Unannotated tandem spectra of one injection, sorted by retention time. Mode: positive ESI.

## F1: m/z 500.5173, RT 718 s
97.0645 9
120.9650 9
124.0879 15
137.0579 13
189.1035 9
209.0764 13
219.0841 7
221.1752 10
245.1191 8
251.1563 9
253.1292 12
265.1284 9
286.3046 12
292.1887 13
339.1774 11
340.2950 10
353.2359 9
359.2503 7
363.2478 11
363.3046 9
377.1929 14
383.2086 9
387.2821 11
411.2473 8
423.8311 7
436.4508 7
453.3479 9
457.3622 10
457.3972 7
481.5260 8
485.4424 11
498.3075 7
498.5023 7
498.5645 8
500.5161 100

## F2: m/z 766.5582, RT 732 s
119.0833 7
124.0890 9
125.1345 9
133.0865 9
161.9724 8
164.0066 35
165.1604 7
184.0718 100
185.0738 7
215.1443 8
222.1368 7
251.1278 8
265.2544 7
293.1747 7
313.1748 9
337.2724 8
361.2725 7
444.2637 7
466.4047 7
510.5526 15
511.5668 7
603.5242 10
604.5203 7
623.5031 14
625.4727 7
625.5106 10
625.5477 8
627.5270 23
629.5382 7
641.5043 13
642.5110 7
707.4807 11
707.5169 8
723.4884 7
725.5048 11
762.5864 12

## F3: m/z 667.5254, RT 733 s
104.1086 10
109.1018 17
121.0958 10
133.0829 16
137.1040 19
199.1394 11
219.2100 18
224.2271 14
264.2706 14
280.2561 10
283.2526 14
305.2534 12
312.1795 14
321.2643 18
335.2523 12
337.2645 13
339.2890 21
340.2941 11
367.2892 14
371.2391 12
372.1666 11
389.2513 12
389.3062 14
397.4281 11
413.2522 13
465.4856 15
507.5696 13
510.5657 17
511.5621 11
534.6129 11
564.9821 15
597.2391 12
629.5483 11
632.5346 13
665.3416 15
667.5264 100

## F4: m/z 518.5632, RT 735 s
124.0870 18
154.1282 15
157.0591 17
185.0791 13
197.1054 13
210.1265 15
216.9177 11
225.2198 12
225.8825 12
239.1246 12
255.1094 16
263.2669 18
269.3069 17
270.0741 14
270.2716 15
270.3159 14
271.1205 12
275.2374 12
278.2733 11
282.3218 14
284.2943 12
295.3296 14
322.3488 12
398.9955 12
407.3577 12
427.2464 17
450.3597 13
459.8037 11
463.3827 13
475.4506 14
483.3504 11
515.3477 11
515.5554 24
516.2642 14
516.5350 13
518.5638 100

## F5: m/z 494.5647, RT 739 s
112.1148 11
119.0901 9
133.0845 8
136.0430 9
165.1021 10
177.0554 14
223.0984 7
240.2760 9
241.0470 9
242.2874 9
252.9683 7
254.2879 23
255.2563 8
256.2609 12
256.2945 10
263.1258 8
281.1699 8
283.2839 10
297.1405 8
365.1984 8
365.2630 8
385.3565 8
403.2089 13
425.2244 10
437.6984 12
439.4010 8
445.3633 9
452.4867 32
453.4787 12
477.8260 8
491.6694 9
492.2947 9
492.4146 9
492.5501 69
493.0391 10
494.5615 100

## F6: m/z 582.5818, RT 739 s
133.0845 22
191.0387 18
195.2073 18
254.2834 50
255.2867 21
256.2831 16
257.1846 17
258.2760 26
260.9537 16
268.3039 22
282.3099 52
283.3156 26
286.3114 17
290.2758 17
296.3392 17
297.3393 16
298.3101 54
298.9388 17
299.3101 24
311.2937 100
312.2943 55
316.1129 23
380.4281 18
465.5133 21
478.5216 17
492.5373 16
511.4217 22
520.5808 32
521.5807 21
522.6087 21
524.5374 16
544.5488 18
576.6061 16
580.2839 17
580.3463 21
582.5793 84

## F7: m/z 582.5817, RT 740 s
109.0690 10
120.9848 9
182.0818 12
240.2790 11
254.2786 16
282.3177 17
283.2670 10
283.3150 18
284.3152 13
286.3116 11
296.3185 9
296.3698 13
298.3109 36
299.3102 18
309.1778 14
311.2939 27
312.2911 14
314.3074 13
353.2437 14
373.2349 10
373.4231 10
393.2241 12
449.2773 9
452.4836 11
453.2468 10
478.5343 13
492.5609 9
493.5516 11
513.2032 12
520.5812 16
521.5812 16
522.5084 9
522.5876 9
537.4604 11
579.4879 10
582.5773 100

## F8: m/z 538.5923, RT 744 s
103.0409 12
123.1150 10
128.1479 15
135.0108 10
163.0040 9
183.0649 12
211.0878 14
228.2285 11
242.2521 15
254.2567 10
258.2759 9
264.2634 11
270.3111 14
277.2834 9
279.1335 13
282.2728 24
282.3114 29
286.2728 10
286.3095 19
294.3201 15
299.3076 11
300.3093 10
324.3264 10
344.3448 9
353.1541 9
370.3314 13
389.3117 14
401.2552 9
408.3303 9
450.5099 10
455.6582 11
492.5498 13
493.5620 12
534.9827 14
536.6135 100
538.5931 66

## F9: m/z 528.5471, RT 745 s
93.0703 11
96.0918 11
116.0831 11
127.0947 11
138.1003 21
141.1609 14
151.0861 16
163.1462 12
176.1017 11
182.1918 12
225.2293 12
227.2056 12
256.2671 13
257.2004 12
258.2759 15
268.2965 32
269.3032 31
270.2917 12
281.1198 14
283.2570 24
291.2485 16
296.0995 12
299.3306 16
336.3243 12
337.3260 12
347.3504 13
358.1740 11
381.2659 13
405.3952 13
467.5183 13
484.4406 14
510.5034 12
524.0319 12
525.5814 92
526.5839 62
528.5483 100

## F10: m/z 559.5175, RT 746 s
103.0794 12
119.0838 11
145.1018 8
163.1059 8
167.0467 13
167.1855 10
187.1437 10
191.0829 8
230.1430 10
258.2796 6
263.1359 8
271.0498 9
277.2078 12
282.2815 7
284.2923 8
286.3137 6
298.3037 7
308.2928 16
325.3231 7
331.2263 8
334.3086 7
345.2462 7
403.3213 6
421.3724 7
427.3101 8
463.2736 9
493.5144 7
499.4543 7
515.4585 7
517.2744 7
517.3829 6
518.4189 7
520.2310 11
557.1830 9
557.4874 12
559.5160 100

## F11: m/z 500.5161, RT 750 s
105.0724 9
109.1038 8
119.0485 11
120.9692 13
133.0956 8
137.1299 9
148.0348 13
151.1444 14
152.1161 8
165.1246 8
173.0520 9
179.0709 13
200.1593 9
219.2074 9
231.1866 12
237.1090 10
241.1081 13
257.1839 9
258.2402 10
259.1290 12
268.3032 10
286.3036 9
296.3247 8
330.1512 12
339.2906 12
351.2917 9
355.1436 8
361.2734 11
371.2014 11
454.3850 8
455.3644 8
456.3109 12
457.2413 11
497.5482 10
498.3065 11
500.5161 100

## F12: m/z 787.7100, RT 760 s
121.0851 4
121.1092 3
124.0851 12
125.0821 3
184.0715 100
185.0740 13
186.0793 5
206.9002 4
242.9327 3
257.1679 3
273.0980 3
510.5555 5
511.5691 3
601.5112 4
603.5300 4
605.5485 5
606.5522 5
729.4797 4
784.5818 6
785.4724 4
785.5792 4
785.6985 4
787.7145 11

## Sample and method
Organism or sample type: Homo sapiens
Instrument: maXis
Study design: Sputum from cystic fibrosis patients was cultured at different pH values (5 to 8.5) to see how pH changes the sputum metabolome. Each patient sample is compared across the pH series, with uncultured sputum and a control series (Con) also included.
Clinical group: cystic fibrosis
Material: cystic fibrosis sputum
Treatment: uncultured sputum
Dataset: WinCF pH Experiment Dec 2015
MassIVE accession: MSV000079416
